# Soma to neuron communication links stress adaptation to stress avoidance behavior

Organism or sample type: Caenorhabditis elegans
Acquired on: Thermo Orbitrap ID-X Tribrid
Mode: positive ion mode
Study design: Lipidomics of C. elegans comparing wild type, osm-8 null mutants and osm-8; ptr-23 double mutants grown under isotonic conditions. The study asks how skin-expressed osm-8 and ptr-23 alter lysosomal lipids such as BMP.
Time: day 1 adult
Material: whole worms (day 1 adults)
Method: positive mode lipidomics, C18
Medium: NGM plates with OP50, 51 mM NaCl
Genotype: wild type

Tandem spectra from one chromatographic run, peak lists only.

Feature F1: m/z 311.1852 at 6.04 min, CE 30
64.9659;98 / 189.1267;90 / 220.0714;100

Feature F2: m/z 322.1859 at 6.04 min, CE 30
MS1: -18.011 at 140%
77.1935;89 / 79.5207;100 / 83.0934;81 / 108.8908;80 / 122.2223;79 / 132.7150;82 / 177.7063;92 / 257.6613;93

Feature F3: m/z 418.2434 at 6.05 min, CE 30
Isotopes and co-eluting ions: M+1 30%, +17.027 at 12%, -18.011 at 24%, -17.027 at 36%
74.0965;82 / 88.1118;66 / 102.1273;100 / 113.0588;77 / 161.9347;58 / 311.1205;65

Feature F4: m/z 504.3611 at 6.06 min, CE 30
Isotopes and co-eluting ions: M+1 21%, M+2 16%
87.0111;33 / 88.1128;43 / 347.1755;100 / 403.2409;38

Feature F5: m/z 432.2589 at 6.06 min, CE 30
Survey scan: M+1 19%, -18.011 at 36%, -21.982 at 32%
67.6688;46 / 81.5593;42 / 88.1119;100 / 297.0468;46

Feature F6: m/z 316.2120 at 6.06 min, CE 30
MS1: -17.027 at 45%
111.0438;100 / 189.0863;71 / 224.0929;73 / 282.0378;66

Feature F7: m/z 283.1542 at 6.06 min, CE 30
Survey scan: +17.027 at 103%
58.5891;90 / 104.9925;74 / 109.0646;100 / 121.0873;94

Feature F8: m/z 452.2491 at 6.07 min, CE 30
89.0599;77 / 99.0439;76 / 190.0918;75 / 239.1489;100

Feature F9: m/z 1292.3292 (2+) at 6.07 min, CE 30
184.1691;27 / 202.1063;18 / 216.1234;37 / 274.4056;12 / 285.1813;19 / 385.2725;11 / 499.3027;14 / 639.4379;16 / 650.4411;15 / 1292.3104;100 / 1662.3508;13

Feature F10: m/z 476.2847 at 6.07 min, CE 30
291.1151;14 / 347.1771;100 / 403.2383;54 / 459.3034;11

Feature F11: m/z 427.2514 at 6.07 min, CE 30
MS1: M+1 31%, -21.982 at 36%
56.5716;24 / 59.7341;23 / 97.2212;23 / 117.2980;22 / 122.5636;23 / 140.7987;22 / 259.7120;23 / 427.2513;100

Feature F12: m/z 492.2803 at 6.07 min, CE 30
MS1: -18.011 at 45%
71.0209;70 / 102.1279;100 / 390.7246;85 / 450.7892;86

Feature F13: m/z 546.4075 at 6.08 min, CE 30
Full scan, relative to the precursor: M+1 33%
61.0400;8 / 69.0076;9 / 88.1118;100 / 118.1569;10 / 310.2881;9

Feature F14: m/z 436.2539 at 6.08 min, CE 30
50.1938;30 / 53.3616;32 / 115.0623;26 / 149.0235;100 / 169.3206;34

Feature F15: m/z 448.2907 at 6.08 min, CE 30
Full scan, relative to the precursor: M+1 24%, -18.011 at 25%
88.1121;100 / 146.1760;42 / 338.7676;35 / 419.4419;36 / 428.8819;42

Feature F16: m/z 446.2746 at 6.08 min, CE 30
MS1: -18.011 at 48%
51.5036;51 / 57.8159;44 / 81.5352;41 / 82.6758;42 / 88.1122;100 / 126.6250;42 / 191.3271;50 / 298.2046;52

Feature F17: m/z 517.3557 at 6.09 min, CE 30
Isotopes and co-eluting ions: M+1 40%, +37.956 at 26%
59.0604;100 / 373.6803;25

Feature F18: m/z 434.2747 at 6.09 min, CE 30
58.3624;56 / 88.1120;100 / 223.1564;59

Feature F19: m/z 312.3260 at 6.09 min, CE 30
50.6147;37 / 52.4009;34 / 70.3349;33 / 151.2315;37 / 184.3903;34 / 312.3265;100

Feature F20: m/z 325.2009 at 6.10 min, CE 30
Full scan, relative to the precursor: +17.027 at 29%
69.8736;100 / 83.4421;86 / 91.1246;77 / 200.7571;83 / 204.9081;98 / 239.3889;85 / 300.9887;81

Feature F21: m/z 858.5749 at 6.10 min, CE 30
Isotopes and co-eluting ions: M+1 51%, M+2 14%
184.0733;100 / 800.5222;4

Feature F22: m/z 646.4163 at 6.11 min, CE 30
84.0807;56 / 123.1166;100 / 190.1829;32 / 202.1078;85 / 216.1236;77 / 285.1835;55 / 334.7282;46 / 485.2845;73

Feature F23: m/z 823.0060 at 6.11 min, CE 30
86.0963;24 / 91.0540;2 / 119.0852;3 / 146.9816;67 / 184.0731;70 / 185.0762;3 / 333.2419;3 / 461.2057;3 / 487.2217;3 / 617.4561;7 / 618.4584;3 / 639.4376;100 / 640.4411;44 / 763.4304;17 / 764.4338;9

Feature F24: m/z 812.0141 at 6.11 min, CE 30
86.0963;5 / 184.0732;100 / 185.0766;2

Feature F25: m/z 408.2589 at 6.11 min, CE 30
77.2619;92 / 97.0647;97 / 117.4308;100 / 124.5786;92

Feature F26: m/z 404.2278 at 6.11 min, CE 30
88.1121;100 / 101.0593;50 / 122.9379;49 / 169.1640;53

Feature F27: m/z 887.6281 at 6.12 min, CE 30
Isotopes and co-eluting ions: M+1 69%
101.7365;12 / 143.6232;13 / 184.0730;100 / 205.2093;11 / 292.2629;11

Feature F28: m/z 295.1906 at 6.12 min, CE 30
53.2517;91 / 72.6544;92 / 96.0678;100 / 216.3566;98

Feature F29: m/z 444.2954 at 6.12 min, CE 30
54.9513;94 / 71.0157;88 / 229.1951;80 / 247.7974;100 / 355.4034;96

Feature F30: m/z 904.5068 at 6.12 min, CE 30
117.0891;12 / 146.9820;27 / 184.0733;71 / 285.3231;13 / 342.0354;15 / 617.2499;14 / 639.4407;100 / 640.4382;18 / 763.4269;36 / 822.5005;32

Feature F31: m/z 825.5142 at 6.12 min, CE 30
124.9997;2 / 146.9812;2 / 184.0732;100 / 185.0764;10 / 641.4455;3 / 642.4356;3

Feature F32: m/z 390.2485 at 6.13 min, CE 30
69.9216;7 / 71.0854;13 / 149.0233;100 / 167.0337;11 / 195.7653;9

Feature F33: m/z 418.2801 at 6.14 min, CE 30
54.3456;53 / 74.4509;57 / 77.9638;51 / 88.1123;100 / 162.2906;59 / 165.4353;70 / 210.1011;54

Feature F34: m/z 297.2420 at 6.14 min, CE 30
107.9419;100 / 156.0650;98 / 230.8139;92

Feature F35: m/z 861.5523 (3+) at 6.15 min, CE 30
184.0727;18 / 184.1689;20 / 202.1078;23 / 216.1228;37 / 284.1857;11 / 285.1824;13 / 298.2002;7 / 325.7231;7 / 367.2597;8 / 385.2694;9 / 432.7833;7 / 476.3154;12 / 485.2839;13 / 533.3325;10 / 568.3633;8 / 574.3691;7 / 678.4796;7 / 768.4607;10 / 789.8481;6 / 861.5531;100 / 1051.6515;8 / 1143.2361;7

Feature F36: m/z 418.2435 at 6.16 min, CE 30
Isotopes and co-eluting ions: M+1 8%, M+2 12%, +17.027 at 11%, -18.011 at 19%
88.1120;100 / 97.0642;39 / 137.9654;39 / 163.0331;36 / 376.0870;39

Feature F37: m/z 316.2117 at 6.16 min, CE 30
82.0504;55 / 85.0670;55 / 102.0910;80 / 111.0440;60 / 113.0584;58 / 316.2141;100

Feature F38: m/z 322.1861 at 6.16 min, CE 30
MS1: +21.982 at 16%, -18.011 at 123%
62.7285;70 / 69.2805;73 / 76.5883;74 / 123.4021;75 / 136.5317;71 / 155.2461;75 / 190.2743;100 / 210.2324;82 / 298.0613;91 / 311.9693;99

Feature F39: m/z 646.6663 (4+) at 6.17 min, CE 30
184.0737;12 / 202.1079;34 / 216.1237;30 / 284.1874;13 / 284.6839;10 / 285.1860;19 / 334.7286;13 / 391.7457;10 / 476.3203;16 / 485.2850;17 / 506.6660;12 / 507.0022;14 / 526.8266;14 / 533.3425;10 / 542.6119;12 / 567.3614;10 / 592.6347;14 / 601.0599;14 / 646.6677;100 / 699.4074;12 / 768.4554;10 / 850.5333;11

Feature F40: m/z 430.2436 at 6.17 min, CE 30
88.1121;100 / 260.7626;56

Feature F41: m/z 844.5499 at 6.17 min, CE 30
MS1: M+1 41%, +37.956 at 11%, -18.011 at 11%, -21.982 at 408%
146.9810;4 / 184.0523;5 / 184.0731;100 / 185.0762;6 / 211.9268;3 / 315.3416;2 / 321.0234;2 / 329.2054;2 / 382.9149;2 / 483.8040;2 / 529.8011;2 / 661.4786;50 / 662.4847;6 / 785.4761;13 / 844.5513;6

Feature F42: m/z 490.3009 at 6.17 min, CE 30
57.9434;33 / 59.0606;36 / 65.9578;34 / 78.8850;39 / 88.1121;100 / 98.8812;38 / 148.8385;32 / 177.1308;36

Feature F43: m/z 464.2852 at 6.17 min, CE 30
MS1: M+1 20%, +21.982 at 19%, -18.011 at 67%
58.2591;77 / 60.0630;71 / 64.7926;85 / 74.0964;99 / 99.7296;89 / 155.8480;100 / 164.5880;83 / 339.4630;78

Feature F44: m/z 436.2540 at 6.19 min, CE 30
71.0855;18 / 149.0232;100 / 162.8165;14 / 167.0340;17 / 371.1171;15

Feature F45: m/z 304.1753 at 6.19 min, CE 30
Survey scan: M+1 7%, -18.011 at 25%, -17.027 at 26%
50.8207;91 / 59.3906;87 / 73.0283;97 / 118.3415;100 / 125.5920;100

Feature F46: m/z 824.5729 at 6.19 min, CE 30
124.9997;2 / 146.9814;2 / 184.0732;100 / 185.0767;5 / 641.4367;3

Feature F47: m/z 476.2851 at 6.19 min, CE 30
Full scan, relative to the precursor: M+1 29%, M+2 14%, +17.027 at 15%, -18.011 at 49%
59.0601;100 / 74.0965;83 / 77.7978;56 / 83.2107;58 / 88.1123;74 / 125.3232;60 / 199.6190;69

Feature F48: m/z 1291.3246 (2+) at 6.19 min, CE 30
184.1694;37 / 202.1075;13 / 216.1227;27 / 284.1860;7 / 285.1806;19 / 298.2007;14 / 367.2586;9 / 385.2700;8 / 485.2870;7 / 499.3018;9 / 567.3668;6 / 581.3831;5 / 668.4496;7 / 782.4831;8 / 942.1308;6 / 1043.1788;6 / 1051.6460;6 / 1140.7290;6 / 1141.2307;7 / 1291.3293;100 / 2115.3186;5 / 2285.4673;6

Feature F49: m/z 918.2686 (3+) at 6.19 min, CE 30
202.1073;20 / 285.1824;14 / 325.7228;8 / 367.2651;8 / 385.2679;10 / 476.3152;14 / 485.2816;9 / 517.8564;9 / 617.9124;16 / 618.4045;9 / 658.9486;14 / 659.4503;8 / 723.1492;9 / 790.1744;15 / 817.5341;17 / 918.2704;100 / 1151.7347;10 / 1152.7317;10 / 1284.8013;7 / 1285.3148;8 / 1434.9108;12 / 1435.9668;9

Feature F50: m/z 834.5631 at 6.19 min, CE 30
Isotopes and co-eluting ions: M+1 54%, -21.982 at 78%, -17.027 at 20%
95.0858;2 / 124.9997;2 / 146.9821;2 / 184.0731;100 / 185.0773;2 / 335.6726;2 / 651.4879;4 / 834.5660;5

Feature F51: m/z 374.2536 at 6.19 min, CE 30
52.0746;41 / 71.9885;46 / 88.1120;100 / 158.1272;47

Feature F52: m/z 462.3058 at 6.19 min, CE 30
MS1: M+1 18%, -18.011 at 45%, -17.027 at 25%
59.0603;65 / 88.1121;100 / 97.0646;55 / 102.1277;58 / 111.0802;53 / 113.0607;40

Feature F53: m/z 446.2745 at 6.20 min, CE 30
74.1403;36 / 88.1119;100 / 88.7062;30 / 124.9953;30

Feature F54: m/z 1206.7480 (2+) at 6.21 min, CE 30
166.1585;24 / 202.1070;24 / 216.1228;100 / 284.1854;13 / 285.1812;22 / 298.2006;26 / 367.2602;12 / 391.7432;10 / 485.2865;14 / 499.3005;22 / 533.3297;11 / 568.3606;10 / 581.3793;16 / 674.9180;11 / 768.4586;9 / 782.4840;12 / 958.6019;10 / 999.6404;11 / 1206.7524;66 / 1833.1062;9 / 2115.3083;10 / 2116.3054;17

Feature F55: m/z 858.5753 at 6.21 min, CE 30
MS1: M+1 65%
184.0522;6 / 184.0731;100 / 185.0760;4 / 675.4911;13

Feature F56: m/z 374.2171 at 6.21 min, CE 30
51.1499;96 / 53.1618;87 / 59.0603;92 / 59.1206;82 / 60.1453;76 / 88.1123;100 / 94.6349;76 / 103.2647;77

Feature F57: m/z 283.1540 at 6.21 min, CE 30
61.0353;70 / 95.0852;91 / 104.9922;94 / 108.9615;87 / 121.1007;88 / 209.0764;85 / 283.1507;100

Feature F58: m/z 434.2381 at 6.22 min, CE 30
59.0604;54 / 65.9658;43 / 74.0961;54 / 88.1121;100 / 114.1299;43 / 115.0769;43 / 171.0877;43 / 240.8687;39

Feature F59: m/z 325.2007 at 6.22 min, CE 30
63.9734;91 / 82.0514;83 / 165.2128;98 / 166.9819;100

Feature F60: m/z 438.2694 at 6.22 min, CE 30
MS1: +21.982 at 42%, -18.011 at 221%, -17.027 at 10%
89.0593;87 / 164.0438;79 / 212.4372;100 / 269.3852;83 / 278.6848;87

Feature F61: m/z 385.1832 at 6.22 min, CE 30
66.9077;50 / 97.0645;100 / 123.0413;70 / 136.9987;58 / 257.2404;68

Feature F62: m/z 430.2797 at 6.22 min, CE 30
59.0602;41 / 88.1122;100 / 127.9239;35 / 152.9074;38 / 248.0967;39 / 293.9807;35 / 308.1721;37 / 310.9174;37 / 345.1123;32 / 425.5109;32

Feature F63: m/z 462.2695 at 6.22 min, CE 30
59.0599;96 / 102.1280;100 / 104.9100;78 / 123.0797;66 / 170.9771;67 / 170.9983;73 / 252.9380;82
